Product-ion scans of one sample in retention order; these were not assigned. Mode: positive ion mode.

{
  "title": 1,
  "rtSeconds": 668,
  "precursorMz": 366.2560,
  "msms": [[84.0802,2],[88.0755,1],[88.1133,57],[100.1131,1],[181.0588,1],[201.0444,10],[223.1075,4],[257.2113,2],[263.0262,2],[265.1235,3],[279.0927,100],[279.1850,2],[282.1709,2],[282.1948,1],[283.1439,1],[283.1707,2],[283.2095,1],[296.9171,1],[306.1550,1],[324.1955,4],[331.2506,4],[349.2227,1],[366.2541,15]]
}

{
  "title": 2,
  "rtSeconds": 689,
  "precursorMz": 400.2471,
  "msms": [[74.0993,8],[88.0768,9],[88.1134,100],[100.1141,1],[102.1322,2],[121.0655,1],[220.9184,3],[256.9603,4],[257.9687,1],[271.1540,7],[279.8827,2],[279.9282,2],[279.9504,1],[317.1626,3],[336.9812,1],[338.9616,3],[339.9153,2],[339.9717,11],[340.1544,2],[341.0869,2],[359.2462,1],[363.9107,1],[365.1503,1],[381.9028,1],[383.1649,1],[383.2124,4],[383.2794,7],[400.2511,48]]
}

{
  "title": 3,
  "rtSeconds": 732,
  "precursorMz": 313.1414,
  "msms": [[65.0403,2],[88.1136,1],[91.0556,83],[100.1175,1],[104.9927,2],[105.0285,11],[107.9683,2],[121.0293,1],[149.0225,100],[187.0305,8],[194.0693,3],[205.0859,28],[212.1140,2],[226.9904,4],[228.9086,1],[235.9908,2],[239.0668,4],[252.9982,2],[253.0331,2],[253.1177,5],[254.1185,1],[255.0588,2],[268.9460,1],[269.0347,27],[271.9371,1],[294.9515,2],[296.1927,1],[313.1438,41]]
}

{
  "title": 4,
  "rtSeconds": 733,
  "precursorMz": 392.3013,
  "msms": [[57.0727,2],[71.0872,4],[113.1329,2],[114.1365,1],[121.0296,2],[149.0230,100],[150.0266,49],[167.0336,12],[168.0372,6],[254.9068,1],[261.1473,1],[262.1525,2],[263.0152,1],[271.9392,3],[279.1577,4],[280.1621,7],[286.8943,1],[296.9155,4],[309.1884,1],[314.9239,2],[331.9541,3]]
}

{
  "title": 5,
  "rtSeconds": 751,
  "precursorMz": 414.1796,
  "msms": [[74.0982,1],[88.0776,5],[88.1131,100],[100.1127,2],[102.1286,11],[266.0291,2],[267.1180,2],[301.1436,2],[302.1477,5],[309.9477,2],[331.1332,2],[336.9009,1],[341.1945,2],[353.8873,1],[353.9374,4],[353.9512,3],[378.9174,17],[395.9510,1],[396.9265,1],[414.1815,19]]
}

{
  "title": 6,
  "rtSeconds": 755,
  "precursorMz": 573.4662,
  "msms": [[59.0626,25],[252.9817,1],[415.2689,3],[453.1824,1],[455.2300,3],[513.1863,1],[513.2416,3],[513.2903,4],[573.4650,100]]
}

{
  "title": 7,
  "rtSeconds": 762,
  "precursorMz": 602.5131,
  "msms": [[88.0770,7],[88.1133,33],[217.1135,1],[503.3098,1],[525.2163,5],[537.2513,1],[555.2574,2],[602.5095,100]]
}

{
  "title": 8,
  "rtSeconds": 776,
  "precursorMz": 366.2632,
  "msms": [[84.0820,1],[88.0766,1],[88.1132,53],[100.1137,1],[181.0608,2],[201.0455,10],[223.1089,5],[263.0165,1],[265.1318,1],[265.1597,1],[279.0932,100],[282.1841,2],[283.1384,1],[283.1790,2],[296.9191,2],[324.1936,4],[331.2545,2],[331.9520,2],[349.2644,2]]
}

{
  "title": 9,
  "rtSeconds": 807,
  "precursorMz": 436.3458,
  "msms": [[57.0722,2],[71.0878,2],[84.0801,4],[88.1143,12],[100.1144,4],[102.1320,2],[113.1330,2],[116.1460,1],[127.0862,2],[149.0231,51],[167.0355,9],[252.1370,2],[261.1440,6],[263.0508,5],[271.9741,6],[279.1577,8],[335.2065,4],[348.0289,2],[349.1839,2],[349.2201,1],[353.1637,5],[353.1994,4],[353.2176,9],[391.2820,60],[419.2838,2],[419.3026,2],[419.3178,4],[436.3403,100]]
}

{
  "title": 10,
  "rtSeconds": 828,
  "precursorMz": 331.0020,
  "msms": [[80.9771,5],[91.0562,10],[92.0576,8],[98.9856,76],[104.9911,11],[105.0309,5],[128.9547,10],[149.0244,15],[150.0255,5],[174.9833,4],[174.9923,7],[176.9888,32],[180.9837,5],[206.0882,9],[211.0285,4],[227.1931,7],[248.9680,12],[249.1133,5],[252.9987,31],[254.9953,26],[262.9795,41],[270.8952,5],[271.9345,5],[286.9925,6],[313.1479,12],[314.1434,13],[314.1610,11],[330.9994,100]]
}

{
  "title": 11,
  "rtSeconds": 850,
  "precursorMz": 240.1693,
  "msms": [[84.0827,8],[85.0406,55],[85.0704,3],[101.1118,2],[105.0354,3],[106.0339,3],[115.0139,3],[127.0864,100],[133.0820,3],[139.0067,3],[139.1253,4],[149.0257,4],[153.1073,3],[156.0401,3],[157.0945,3],[157.9744,3],[164.0769,3],[170.0925,3],[171.0845,3],[177.0506,4],[180.9780,38],[181.0969,3],[195.1221,6],[197.1018,2],[198.0874,13],[198.1222,8],[223.1091,4],[240.1701,32]]
}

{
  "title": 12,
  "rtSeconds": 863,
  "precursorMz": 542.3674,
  "msms": [[196.9781,4],[207.0007,3],[222.9900,8],[225.0051,32],[235.0260,15],[237.0435,5],[253.0370,12],[374.9794,1],[465.2827,4],[477.2889,3],[495.3030,4],[507.3334,100],[525.2196,4],[525.3361,7],[542.3698,67]]
}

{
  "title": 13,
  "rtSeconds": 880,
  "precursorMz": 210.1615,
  "msms": [[85.0399,2],[95.9618,4],[109.0385,5],[117.0935,2],[126.0666,46],[127.9545,4],[151.1204,7],[168.1125,32],[193.1476,8],[210.1619,100]]
}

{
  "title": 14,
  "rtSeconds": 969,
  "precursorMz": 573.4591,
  "msms": [[59.0629,20],[513.1766,4],[513.2790,1],[573.4647,100]]
}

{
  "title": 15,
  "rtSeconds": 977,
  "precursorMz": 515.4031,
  "msms": [[55.0208,4],[84.0853,1],[88.1147,5],[102.1243,3],[115.0232,2],[125.1049,2],[143.0164,26],[161.0261,1],[329.2145,23],[347.2229,3],[413.2546,6],[413.2718,1],[414.2534,2],[414.2658,6],[437.2109,30],[455.2235,57],[515.4091,100]]
}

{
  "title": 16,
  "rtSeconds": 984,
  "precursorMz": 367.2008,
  "msms": [[84.0832,5],[88.1128,39],[89.1164,12],[105.0291,7],[127.0854,3],[128.9496,5],[160.9473,3],[201.0498,6],[202.0468,11],[220.9702,9],[221.0052,7],[224.1073,3],[238.1515,5],[247.0031,3],[262.9691,3],[263.0172,82],[263.0584,3],[278.9649,9],[279.0935,31],[280.0961,100],[280.2031,6],[284.9869,4],[306.9551,11],[307.0063,10],[322.9706,19],[325.1808,6],[349.9228,8],[367.2008,74]]
}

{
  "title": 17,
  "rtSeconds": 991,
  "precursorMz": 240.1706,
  "msms": [[84.0826,5],[85.0408,47],[105.0312,1],[113.0705,1],[114.0305,2],[127.0869,100],[128.0571,3],[139.0858,4],[149.0199,8],[153.1016,3],[156.0718,4],[157.1010,2],[157.9732,4],[164.0765,2],[177.0548,3],[179.9939,2],[180.9774,31],[181.0999,2],[181.1331,1],[195.1197,5],[198.0895,15],[198.1215,10],[198.1570,5],[198.9469,3],[223.1054,3],[223.1172,5],[223.1419,1],[240.1682,30]]
}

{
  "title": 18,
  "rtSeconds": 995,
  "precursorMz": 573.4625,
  "msms": [[59.0635,25],[253.9868,1],[453.1862,1],[513.1785,3],[573.4650,100]]
}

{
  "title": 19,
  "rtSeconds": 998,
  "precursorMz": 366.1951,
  "msms": [[88.0786,2],[88.1131,32],[201.0454,11],[223.1071,3],[261.9998,1],[263.0184,4],[279.0930,100],[296.9160,1],[314.9241,2],[331.9525,4],[348.9752,1],[366.1991,32]]
}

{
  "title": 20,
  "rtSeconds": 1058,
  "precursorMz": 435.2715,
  "msms": [[84.0812,3],[128.9512,7],[216.9484,5],[221.0435,5],[254.9028,9],[256.9636,5],[262.9901,4],[286.8968,13],[296.9157,27],[297.9193,6],[303.0466,31],[310.1854,8],[314.9262,31],[330.9690,6],[347.0352,5],[352.1593,6],[352.1961,45],[352.2298,4],[356.9357,28],[357.9364,27],[374.9341,5],[374.9450,21],[374.9761,14],[374.9963,9],[375.0637,6],[375.1156,3],[375.2414,3],[435.2666,100]]
}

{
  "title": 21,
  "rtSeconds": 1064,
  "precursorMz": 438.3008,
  "msms": [[84.0837,5],[88.1133,69],[100.1152,15],[102.1274,26],[128.9540,23],[221.0491,5],[256.9653,74],[257.9693,22],[272.0128,45],[295.9540,6],[298.8956,12],[299.9005,47],[306.0242,27],[337.1801,13],[351.2155,29],[355.1961,39],[377.9378,20],[421.3040,7],[421.3373,35],[438.3047,100]]
}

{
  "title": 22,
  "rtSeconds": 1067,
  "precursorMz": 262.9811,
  "msms": [[82.9978,4],[98.9765,1],[101.0086,3],[101.9506,3],[101.9742,1],[104.9923,35],[105.0280,1],[132.1376,1],[142.9775,3],[143.0184,3],[143.0553,9],[162.0045,3],[180.9805,9],[203.0283,1],[203.0796,5],[203.1117,9],[203.1335,1],[262.9823,100]]
}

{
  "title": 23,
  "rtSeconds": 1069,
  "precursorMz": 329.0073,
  "msms": [[59.0651,3],[80.9744,3],[88.1095,2],[98.9846,100],[105.0334,3],[128.9541,6],[162.9302,2],[164.9185,5],[164.9294,2],[174.9918,47],[176.9888,21],[181.0509,6],[183.9874,4],[206.9319,5],[217.0333,2],[242.1460,2],[246.9235,6],[246.9753,4],[250.9971,24],[252.9966,49],[268.8899,3],[268.9223,3],[270.1469,5],[284.9272,3],[285.0066,3],[292.9908,6],[312.0518,2],[329.0067,97]]
}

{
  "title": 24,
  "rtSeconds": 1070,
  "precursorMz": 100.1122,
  "msms": [[53.0413,4],[55.0578,100],[83.0877,72],[100.1146,67]]
}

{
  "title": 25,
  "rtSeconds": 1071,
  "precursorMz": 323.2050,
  "msms": [[84.0824,19],[98.9722,14],[101.1064,9],[104.9913,30],[151.0829,8],[157.0513,15],[158.9015,17],[159.0307,31],[164.9180,32],[180.0898,4],[202.9503,13],[204.9412,7],[221.8976,5],[222.1202,37],[222.1594,18],[236.1371,19],[237.1739,5],[240.1338,10],[240.1480,34],[240.1644,10],[262.9575,15],[262.9717,20],[262.9892,40],[264.9180,15],[281.2002,5],[323.2011,100]]
}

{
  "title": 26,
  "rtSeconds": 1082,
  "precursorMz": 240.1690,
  "msms": [[84.0860,3],[85.0417,39],[89.0627,6],[101.1046,3],[114.0281,5],[127.0875,100],[138.9254,3],[138.9704,7],[139.0837,12],[155.1147,8],[156.0835,5],[157.9728,11],[158.0142,8],[163.0763,4],[164.0809,9],[180.0959,3],[180.9788,18],[181.9835,3],[182.0921,3],[195.1172,6],[198.0877,8],[198.1219,5],[198.8935,5],[199.0199,4],[223.1168,7],[223.1350,5],[225.1223,3],[240.1718,58]]
}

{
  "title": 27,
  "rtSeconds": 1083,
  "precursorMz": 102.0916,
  "msms": [[58.0684,12],[60.0474,98],[60.0846,21],[61.0695,1],[72.0822,3],[74.0992,8],[102.0934,100]]
}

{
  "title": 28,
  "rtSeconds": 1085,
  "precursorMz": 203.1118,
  "msms": [[82.9992,100],[84.0011,4],[101.0092,74],[101.9484,12],[117.9731,9],[143.0560,91],[144.0826,10],[162.0098,5],[162.0286,10],[203.1120,40]]
}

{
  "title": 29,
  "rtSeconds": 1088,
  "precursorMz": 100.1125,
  "msms": [[53.0411,4],[55.0576,100],[83.0874,78],[100.1138,72]]
}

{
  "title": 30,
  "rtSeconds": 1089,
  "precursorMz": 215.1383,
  "msms": [[69.9622,9],[70.0665,4],[84.0839,14],[85.0393,19],[86.0423,5],[89.0345,9],[102.0902,5],[112.9206,59],[113.0326,8],[113.9519,63],[114.0334,17],[127.0910,12],[128.0950,9],[131.0725,12],[131.0862,3],[131.9627,6],[136.9319,3],[154.9335,90],[154.9745,67],[155.0010,7],[156.0818,7],[173.0942,3],[173.1266,61],[174.0053,3],[196.9451,45],[198.1265,18],[215.1418,100]]
}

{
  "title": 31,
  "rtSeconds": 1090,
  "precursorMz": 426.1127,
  "msms": [[55.0586,1],[83.0890,2],[100.1137,83],[217.9652,8],[220.8969,10],[243.9413,11],[252.8813,6],[302.0565,12],[304.9173,9],[426.1092,100]]
}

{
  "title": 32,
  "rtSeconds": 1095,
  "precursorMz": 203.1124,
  "msms": [[61.9280,2],[82.9985,100],[98.0993,1],[101.0092,68],[101.9514,5],[125.0219,4],[128.9546,13],[143.0188,24],[143.0559,85],[161.9677,8],[162.0046,1],[203.1141,36]]
}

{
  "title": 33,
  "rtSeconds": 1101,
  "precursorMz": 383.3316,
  "msms": [[59.0634,2],[100.1139,2],[112.9220,3],[130.9319,11],[157.1007,1],[158.9600,1],[170.9618,1],[172.9451,1],[172.9786,6],[174.9252,3],[190.9908,2],[216.9662,2],[218.9131,4],[218.9364,1],[218.9473,3],[219.0141,1],[234.9797,3],[256.9825,2],[260.9692,2],[262.9080,2],[278.9444,1],[278.9685,3],[284.1581,1],[322.9882,16],[325.2831,4],[338.9987,4],[339.0270,2],[383.3295,100]]
}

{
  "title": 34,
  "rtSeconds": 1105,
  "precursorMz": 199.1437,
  "msms": [[54.9866,9],[54.9934,4],[57.9388,14],[72.9579,5],[84.0904,3],[85.9383,3],[97.9930,27],[98.0601,3],[98.9612,25],[98.9750,99],[99.0138,12],[112.9220,5],[113.9897,15],[115.0518,12],[115.0865,5],[116.9478,23],[138.9344,4],[138.9682,13],[140.0030,20],[140.0377,8],[154.9300,4],[157.0951,19],[157.1328,10],[157.9755,90],[158.0098,75],[180.9747,11],[180.9807,5],[199.1450,100]]
}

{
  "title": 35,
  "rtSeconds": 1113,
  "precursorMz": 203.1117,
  "msms": [[59.0620,2],[82.9995,100],[84.9638,3],[98.9785,2],[101.0087,68],[101.9478,13],[102.9625,7],[119.0204,1],[128.9514,14],[142.9766,4],[143.0144,38],[143.0291,5],[143.0550,97],[144.0549,1],[161.9669,4],[162.0023,11],[173.1028,7],[188.1301,3],[203.1103,21]]
}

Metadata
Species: Homo sapiens
Sample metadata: clinical group: scleroderma, low risk of PAH; material: plasma; method: reversed-phase LC-MS, positive mode, QTOF; treatment: peak exercise
Project: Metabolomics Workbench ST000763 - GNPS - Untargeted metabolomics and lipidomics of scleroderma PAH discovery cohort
